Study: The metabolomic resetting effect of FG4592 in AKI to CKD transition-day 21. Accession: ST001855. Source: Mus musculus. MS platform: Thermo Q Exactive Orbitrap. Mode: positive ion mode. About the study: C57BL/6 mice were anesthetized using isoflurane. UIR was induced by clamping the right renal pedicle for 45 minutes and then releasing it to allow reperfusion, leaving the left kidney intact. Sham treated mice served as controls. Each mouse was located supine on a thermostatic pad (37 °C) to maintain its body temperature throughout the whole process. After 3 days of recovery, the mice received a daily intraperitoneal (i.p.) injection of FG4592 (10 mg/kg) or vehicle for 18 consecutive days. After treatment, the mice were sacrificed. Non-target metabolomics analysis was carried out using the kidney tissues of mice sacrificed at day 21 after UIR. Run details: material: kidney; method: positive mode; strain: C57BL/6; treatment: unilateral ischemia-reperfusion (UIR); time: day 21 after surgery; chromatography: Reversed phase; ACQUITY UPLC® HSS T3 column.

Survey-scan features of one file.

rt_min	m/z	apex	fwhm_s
1.10	174.1	2.8e5	14
1.10	89.5	2.4e5	18
1.10	179.1	2.0e5	9
1.13	137.0	2.3e6	14
1.13	144.1	1.2e6	23
1.13	115.0	1.0e6	15
1.13	138.1	6.9e5	16
1.13	107.1	5.6e5	17
1.13	190.0	4.5e5	13
1.13	168.9	3.4e5	4
1.13	100.1	3.0e5	15
1.13	135.1	2.9e5	21
1.13	153.1	2.8e5	25
1.13	179.1	2.6e5	22
1.13	163.1	1.7e5	16
1.15	95.0	1.7e6	10
1.15	146.2	1.5e6	5
1.15	124.0	1.4e6	4
1.15	308.2	3.8e5	15
1.15	98.1	3.6e5	16
1.17	127.0	3.7e6	8
1.17	164.1	3.0e6	5
1.17	156.0	2.9e6	7
1.17	87.0	2.8e6	5
1.17	111.0	2.0e6	8
1.17	83.0	1.7e6	5
1.17	170.0	1.6e6	5
1.17	186.1	1.4e6	5
1.17	142.1	1.3e6	7
1.17	119.1	1.0e6	11
1.17	111.0	8.7e5	5
1.17	192.1	7.0e5	7
1.17	170.0	6.4e5	5
1.17	119.0	5.0e5	9
1.17	161.1	4.8e5	9
1.17	158.0	3.8e5	7
1.17	214.0	3.4e5	5
1.17	257.0	2.5e5	4
1.17	184.1	2.4e5	7
1.17	209.1	2.3e5	11
1.17	249.9	2.3e5	9
1.17	173.1	2.2e5	9
1.17	271.1	2.2e5	11
1.19	156.0	3.5e6	4
1.19	145.1	3.4e6	7
1.19	147.0	3.2e6	5
1.19	101.0	2.9e6	5
1.19	87.0	2.8e6	5
1.19	94.5	2.8e6	5
1.19	267.0	2.6e6	5
1.19	224.0	2.5e6	7
1.19	174.0	2.5e6	5
1.19	111.0	2.4e6	5
1.19	258.0	2.1e6	5
1.19	113.0	1.8e6	11
1.19	186.1	1.7e6	5
1.19	106.0	1.6e6	5
1.19	103.0	1.6e6	5
1.19	107.0	1.6e6	7
1.19	209.1	1.6e6	5
1.19	104.1	1.6e6	12
1.19	201.0	1.4e6	9
1.19	133.0	1.4e6	5
1.19	98.0	1.3e6	7
1.19	121.0	1.2e6	5
1.19	81.5	1.2e6	5
1.19	240.0	1.2e6	5
1.19	235.0	1.1e6	5
1.19	217.0	1.1e6	5
1.19	142.0	1.1e6	5
1.19	85.0	9.9e5	5
1.19	162.0	9.7e5	5
1.19	347.1	9.6e5	8
1.19	103.1	9.2e5	7
1.19	103.0	9.0e5	5
1.19	197.0	8.9e5	5
1.19	365.1	8.8e5	5
1.19	88.0	8.6e5	5
1.19	83.0	7.7e5	5
1.19	298.2	7.7e5	8
1.19	226.0	7.7e5	5
1.19	142.0	7.3e5	7
1.19	191.0	7.1e5	7
1.19	287.0	6.9e5	5
1.19	150.0	6.9e5	5
1.19	424.0	6.2e5	4
1.19	304.1	6.2e5	7
1.19	94.5	6.1e5	5
1.19	231.0	6.0e5	7
1.19	114.6	5.8e5	5
1.19	116.0	5.3e5	7
1.19	272.9	5.1e5	7
1.19	180.1	4.7e5	41
1.19	248.0	4.7e5	5
1.19	183.0	4.7e5	5
1.19	255.9	4.2e5	5
1.19	388.2	4.1e5	5
1.19	201.1	3.6e5	11
1.19	136.0	2.9e5	8
1.19	203.0	2.8e5	8
1.19	208.0	2.6e5	5
1.19	195.0	2.5e5	9
1.19	122.5	2.4e5	5
1.19	134.0	2.4e5	11
1.22	111.0	2.6e6	4
1.22	137.0	2.5e6	5
1.22	205.1	2.2e6	5
1.22	127.1	2.2e6	7
1.22	235.2	1.2e6	7
1.22	119.0	9.3e5	5
1.22	104.1	9.2e5	11
1.22	149.6	7.7e5	5
1.22	185.0	5.9e5	8
1.22	103.1	5.8e5	8
1.22	223.1	5.8e5	7
1.22	168.0	4.6e5	7
1.22	99.0	3.9e5	11
1.22	274.0	3.7e5	7
1.22	161.1	1.8e5	18
1.24	127.1	2.7e6	8
1.24	116.1	1.6e6	5
1.24	215.1	1.1e6	4
1.24	101.0	6.1e5	8
1.24	237.2	4.6e5	7
1.24	170.0	4.2e5	15
1.24	281.1	3.8e5	19
1.24	110.1	3.8e5	9
1.24	204.1	2.6e5	13
1.24	115.1	2.4e5	15
1.26	145.0	3.5e6	7
1.26	129.1	2.7e6	5
1.26	84.1	2.5e6	5
1.26	161.1	2.0e6	7
1.26	137.0	1.9e6	5
1.26	144.1	1.4e6	7
1.26	123.1	1.1e6	8
1.26	342.1	8.4e5	4
1.26	137.6	7.7e5	7
1.26	151.1	7.3e5	9
1.26	136.1	6.8e5	5
1.26	140.1	4.1e5	5
1.26	121.1	2.9e5	11
1.26	180.1	2.9e5	8
1.26	215.1	2.8e5	7
1.26	168.1	2.6e5	7
1.26	126.1	2.5e5	22
1.28	325.2	2.6e6	4
1.28	310.2	1.8e6	4
1.28	627.2	1.4e6	4
1.28	177.1	1.2e6	6
1.28	161.1	1.0e6	7
1.28	189.1	9.4e5	10
1.28	84.0	8.1e5	5
1.28	170.1	6.0e5	7
1.30	155.1	2.5e6	6
1.30	223.0	1.8e6	4
1.30	358.9	1.7e6	7
1.30	205.1	1.3e6	6
1.30	331.1	1.2e6	6
1.30	185.1	9.7e5	7
1.30	163.1	8.5e5	8
1.30	395.1	8.3e5	7
1.30	148.1	4.8e5	7
1.30	291.1	3.6e5	6
1.30	268.0	3.3e5	13
1.30	339.1	1.9e5	7
1.33	310.9	3.4e6	6
1.33	178.1	3.0e6	7
1.33	446.9	2.8e6	4
1.33	189.2	2.6e6	4
1.33	318.1	2.5e6	6
1.33	200.0	2.3e6	7
1.33	342.9	1.6e6	7
1.33	362.9	1.5e6	8
1.33	294.9	1.1e6	7
1.33	156.0	8.3e5	9
1.33	249.1	7.3e5	7
1.33	138.0	6.6e5	6
1.33	212.1	4.6e5	7
1.33	159.0	3.0e5	6
1.33	185.1	2.7e5	15
1.35	276.9	3.3e6	7
1.35	206.9	2.8e6	4
1.35	216.0	2.7e6	7
1.35	244.9	1.9e6	8
1.35	120.1	1.6e6	6
1.35	766.9	1.5e6	8
1.35	510.8	1.1e6	8
1.35	646.8	8.6e5	7
1.35	188.2	8.4e5	6
1.35	218.0	8.3e5	7
1.35	84.9	7.5e5	6
1.35	548.9	7.2e5	7
1.35	368.0	7.0e5	6
1.35	328.9	7.0e5	4
1.35	428.8	6.5e5	4
1.35	109.0	4.6e5	6
1.35	300.0	3.4e5	7
1.35	233.1	1.9e5	9
1.38	246.1	3.3e6	9
